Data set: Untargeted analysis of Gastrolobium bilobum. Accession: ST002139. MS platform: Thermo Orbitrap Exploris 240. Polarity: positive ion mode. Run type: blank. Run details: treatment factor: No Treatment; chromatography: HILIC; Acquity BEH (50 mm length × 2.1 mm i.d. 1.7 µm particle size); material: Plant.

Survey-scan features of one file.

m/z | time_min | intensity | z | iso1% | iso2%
452.3943 | 0.18 | 6.3e5 | - | - | -
390.2767 | 0.18 | 5.6e5 | - | - | -
243.1450 | 0.18 | 5.3e5 | - | - | -
128.0818 | 0.18 | 4.4e5 | - | - | -
436.2540 | 0.18 | 4.1e5 | - | - | -
69.0691 | 0.18 | 4.1e5 | - | - | -
335.2944 | 0.18 | 3.9e5 | - | - | -
416.3482 | 0.18 | 3.4e5 | - | - | -
183.1014 | 0.18 | 3.3e5 | - | - | -
346.2726 | 0.18 | 3.3e5 | - | - | -
255.2143 | 0.18 | 2.6e5 | - | - | -
225.1960 | 0.18 | 2.4e5 | - | - | -
184.1696 | 0.18 | 2.0e5 | - | - | -
398.3742 | 0.18 | 2.0e6 | 1 | 23 | -
348.2894 | 0.18 | 1.7e6 | 1 | 22 | -
274.2125 | 0.18 | 1.4e6 | 1 | 18 | -
332.2950 | 0.18 | 1.3e6 | - | - | -
364.3571 | 0.18 | 1.3e6 | 1 | 36 | -
87.0553 | 0.18 | 1.1e6 | - | - | -
298.2740 | 0.18 | 9.3e5 | - | - | -
319.2993 | 0.18 | 6.8e5 | - | - | -
233.1859 | 0.18 | 6.7e5 | - | - | -
414.3689 | 0.18 | 6.3e5 | - | - | -
390.2972 | 0.18 | 5.5e5 | - | - | -
233.1568 | 0.18 | 5.2e5 | - | - | -
449.3449 | 0.18 | 4.6e5 | - | - | -
408.2876 | 0.18 | 3.2e5 | - | - | -
413.2731 | 0.18 | 3.0e5 | - | - | -
229.1932 | 0.18 | 2.8e5 | - | - | -
353.3529 | 0.18 | 2.4e5 | - | - | -
266.2115 | 0.18 | 1.7e6 | 1 | 22 | -
268.2271 | 0.18 | 1.5e6 | 1 | 17 | -
428.3849 | 0.18 | 1.2e6 | 1 | 29 | -
459.2933 | 0.18 | 1.2e6 | 1 | 27 | -
294.2428 | 0.18 | 1.1e6 | - | - | -
392.3133 | 0.18 | 9.5e5 | - | - | -
423.2224 | 0.18 | 7.8e5 | - | - | -
347.2290 | 0.18 | 7.7e5 | - | - | -
239.2118 | 0.18 | 7.1e5 | - | - | -
384.3585 | 0.18 | 6.5e5 | - | - | -
442.3637 | 0.18 | 6.0e5 | - | - | -
94.0525 | 0.18 | 5.1e5 | - | - | -
406.2924 | 0.18 | 4.8e5 | - | - | -
428.3480 | 0.18 | 4.3e5 | - | - | -
55.0536 | 0.18 | 4.1e5 | - | - | -
364.2841 | 0.18 | 4.0e5 | - | - | -
320.2583 | 0.18 | 2.6e5 | - | - | -
270.2427 | 0.18 | 2.4e5 | - | - | -
397.3060 | 0.18 | 2.3e5 | - | - | -
306.2792 | 0.18 | 1.4e6 | 1 | 18 | -
457.2774 | 0.18 | 1.4e6 | - | - | -
108.0681 | 0.18 | 7.8e5 | - | - | -
496.4206 | 0.18 | 4.0e5 | - | - | -
273.1554 | 0.18 | 3.9e5 | - | - | -
292.2270 | 0.18 | 3.1e5 | - | - | -
252.1958 | 0.18 | 2.8e5 | - | - | -
740.5081 | 0.18 | 2.6e5 | - | - | -
358.2953 | 0.18 | 2.3e5 | - | - | -
613.5148 | 0.18 | 2.3e5 | - | - | -
396.3322 | 0.18 | 2.2e5 | - | - | -
196.1697 | 0.18 | 2.1e5 | - | - | -
55.0417 | 0.19 | 1.8e6 | - | - | -
286.2488 | 0.19 | 1.6e6 | - | - | -
468.3893 | 0.19 | 1.5e6 | 1 | 37 | -
381.2535 | 0.19 | 7.0e5 | - | - | -
279.0931 | 0.19 | 5.5e5 | - | - | -
101.0518 | 0.19 | 3.7e5 | - | - | -
280.2635 | 0.19 | 3.3e5 | - | - | -
282.2064 | 0.19 | 2.7e5 | - | - | -
172.1695 | 0.19 | 2.3e5 | - | - | -
312.2533 | 0.19 | 1.5e5 | - | - | -
224.1856 | 0.19 | 2.2e6 | - | - | -
121.0628 | 0.19 | 1.7e6 | - | - | -
151.0753 | 0.19 | 1.6e6 | - | - | -
105.0683 | 0.19 | 1.2e6 | - | - | -
79.0291 | 0.19 | 1.2e6 | - | - | -
185.0920 | 0.19 | 1.0e6 | - | - | -
342.3002 | 0.19 | 9.0e5 | 1 | 28 | -
276.2321 | 0.19 | 9.0e5 | - | - | -
278.2478 | 0.19 | 8.9e5 | 1 | 25 | -
121.0659 | 0.19 | 8.0e5 | - | - | -
369.1696 | 0.19 | 6.9e5 | - | - | -
281.1017 | 0.19 | 6.6e5 | - | - | -
614.3686 | 0.19 | 5.4e5 | - | - | -
400.3055 | 0.19 | 5.1e5 | - | - | -
238.1800 | 0.19 | 4.1e5 | - | - | -
471.2116 | 0.19 | 3.0e5 | - | - | -
540.4469 | 0.19 | 2.8e5 | - | - | -
259.1652 | 0.19 | 2.1e5 | - | - | -
215.1025 | 0.19 | 1.6e5 | - | - | -
197.1536 | 0.19 | 1.5e5 | - | - | -
486.2851 | 0.19 | 1.7e6 | 1 | 30 | -
512.4153 | 0.19 | 1.3e6 | 1 | 33 | -
790.3791 | 0.19 | 1.2e6 | 1 | 39 | -
418.2223 | 0.19 | 1.1e6 | 1 | 30 | -
82.0481 | 0.19 | 7.2e5 | - | - | -
430.2227 | 0.19 | 6.0e5 | - | - | -
272.2331 | 0.19 | 4.7e5 | - | - | -
427.2984 | 0.19 | 4.5e5 | - | - | -
460.2692 | 0.19 | 4.2e5 | - | - | -
356.2793 | 0.19 | 4.0e5 | - | - | -
440.3579 | 0.19 | 4.0e5 | - | - | -
97.0396 | 0.19 | 3.8e5 | - | - | -
174.0912 | 0.19 | 3.5e5 | - | - | -
105.0707 | 0.19 | 3.1e5 | - | - | -
388.1665 | 0.19 | 2.5e5 | - | - | -
276.1917 | 0.19 | 1.8e5 | - | - | -
414.2855 | 0.19 | 1.6e5 | - | - | -
74.0964 | 0.19 | 1.9e6 | - | - | -
388.3423 | 0.19 | 1.5e6 | 1 | 23 | -
474.2477 | 0.19 | 4.7e5 | - | - | -
484.3838 | 0.19 | 4.3e5 | - | - | -
212.1645 | 0.19 | 4.3e5 | - | - | -
415.3164 | 0.19 | 4.1e5 | - | - | -
398.2898 | 0.19 | 3.5e5 | - | - | -
357.2384 | 0.19 | 2.8e5 | - | - | -
230.1173 | 0.19 | 2.8e5 | - | - | -
584.4732 | 0.19 | 2.3e5 | - | - | -
251.1853 | 0.20 | 1.4e6 | - | - | -
597.5193 | 0.20 | 2.9e5 | - | - | -
460.3742 | 0.20 | 2.4e5 | - | - | -
254.1751 | 0.20 | 2.0e5 | - | - | -
471.3792 | 0.20 | 2.1e6 | 1 | 32 | -
402.3211 | 0.20 | 1.3e6 | - | - | -
556.4417 | 0.20 | 8.7e5 | 1 | 28 | -
256.1590 | 0.20 | 5.5e5 | - | - | -
529.4322 | 0.20 | 2.4e5 | - | - | -
583.5042 | 0.20 | 1.7e5 | - | - | -
309.2265 | 0.20 | 1.5e5 | - | - | -
385.3170 | 0.20 | 1.7e6 | - | - | -
312.2382 | 0.20 | 1.1e6 | - | - | -
289.1465 | 0.20 | 9.5e5 | 1 | 19 | -
202.1185 | 0.20 | 8.3e5 | - | - | -
159.1127 | 0.20 | 5.0e5 | - | - | -
600.4677 | 0.20 | 4.5e5 | 1 | 50 | -
528.4102 | 0.20 | 3.2e5 | - | - | -
186.1487 | 0.20 | 2.9e5 | - | - | -
284.2220 | 0.20 | 2.1e5 | - | - | -
298.1720 | 0.20 | 2.0e5 | - | - | -
232.1907 | 0.20 | 1.9e5 | - | - | -
82.0417 | 0.20 | 1.9e5 | - | - | -
458.3588 | 0.20 | 1.6e5 | - | - | -
363.2609 | 0.20 | 7.6e5 | - | - | -
84.0807 | 0.20 | 4.2e5 | - | - | -
80.0495 | 0.20 | 3.4e5 | - | - | -
172.1331 | 0.20 | 2.7e5 | - | - | -
270.2062 | 0.20 | 2.3e5 | - | - | -
360.3105 | 0.20 | 1.9e5 | - | - | -
379.2353 | 0.20 | 1.4e5 | - | - | -
275.1308 | 0.20 | 1.4e5 | - | - | -
274.2012 | 0.21 | 3.9e5 | - | - | -
572.4362 | 0.21 | 2.6e5 | - | - | -
344.3157 | 0.21 | 2.5e5 | - | - | -
446.3585 | 0.21 | 1.8e5 | - | - | -
272.1855 | 0.21 | 1.2e5 | - | - | -
326.2324 | 0.21 | 1.2e5 | - | - | -
382.2432 | 0.21 | 1.2e5 | - | - | -
258.2063 | 0.21 | 1.3e6 | 1 | 14 | -
51.2552 | 0.21 | 1.1e6 | - | - | -
102.1276 | 0.21 | 7.7e5 | - | - | -
88.0756 | 0.21 | 5.9e5 | - | - | -
260.1856 | 0.21 | 5.5e5 | - | - | -
374.2898 | 0.21 | 1.8e5 | - | - | -
644.4939 | 0.21 | 1.6e5 | - | - | -
416.3004 | 0.21 | 1.5e5 | - | - | -
229.1434 | 0.21 | 1.5e5 | - | - | -
216.1382 | 0.21 | 1.3e5 | - | - | -
280.1892 | 0.21 | 1.1e5 | - | - | -
505.3320 | 0.21 | 1.4e6 | 1 | 27 | -
356.2643 | 0.21 | 5.0e5 | - | - | -
246.1699 | 0.21 | 3.9e5 | - | - | -
51.3667 | 0.21 | 3.0e5 | - | - | -
499.2506 | 0.21 | 1.8e5 | - | - | -
616.4634 | 0.21 | 1.6e5 | - | - | -
453.2889 | 0.21 | 1.5e5 | - | - | -
57.7056 | 0.21 | 1.4e5 | - | - | -
114.0661 | 0.21 | 1.3e5 | - | - | -
591.3955 | 0.21 | 8.2e4 | - | - | -
74.0964 | 0.21 | 2.2e6 | - | - | -
216.1958 | 0.21 | 5.1e5 | - | - | -
483.2764 | 0.21 | 3.7e5 | 1 | 21 | -
577.3551 | 0.21 | 3.1e5 | - | - | -
193.1434 | 0.21 | 2.4e5 | - | - | -
237.1695 | 0.21 | 1.1e5 | - | - | -
359.2540 | 0.21 | 9.7e4 | - | - | -
395.2113 | 0.21 | 9.6e4 | - | - | -
88.1120 | 0.22 | 8.6e5 | - | - | -
102.0549 | 0.22 | 4.9e5 | - | - | -
291.2431 | 0.22 | 2.7e5 | - | - | -
176.1281 | 0.22 | 1.9e5 | - | - | -
210.1699 | 0.22 | 1.6e5 | - | - | -
400.2905 | 0.22 | 1.6e5 | - | - | -
339.2275 | 0.22 | 9.0e4 | - | - | -
284.1704 | 0.22 | 9.0e4 | - | - | -
170.0963 | 0.22 | 8.9e4 | - | - | -
422.2876 | 0.22 | 7.2e4 | - | - | -
438.2831 | 0.22 | 6.3e4 | - | - | -
273.2538 | 0.22 | 5.3e4 | - | - | -
198.0526 | 0.22 | 3.9e5 | - | - | -
404.3372 | 0.22 | 2.7e5 | 1 | 28 | -
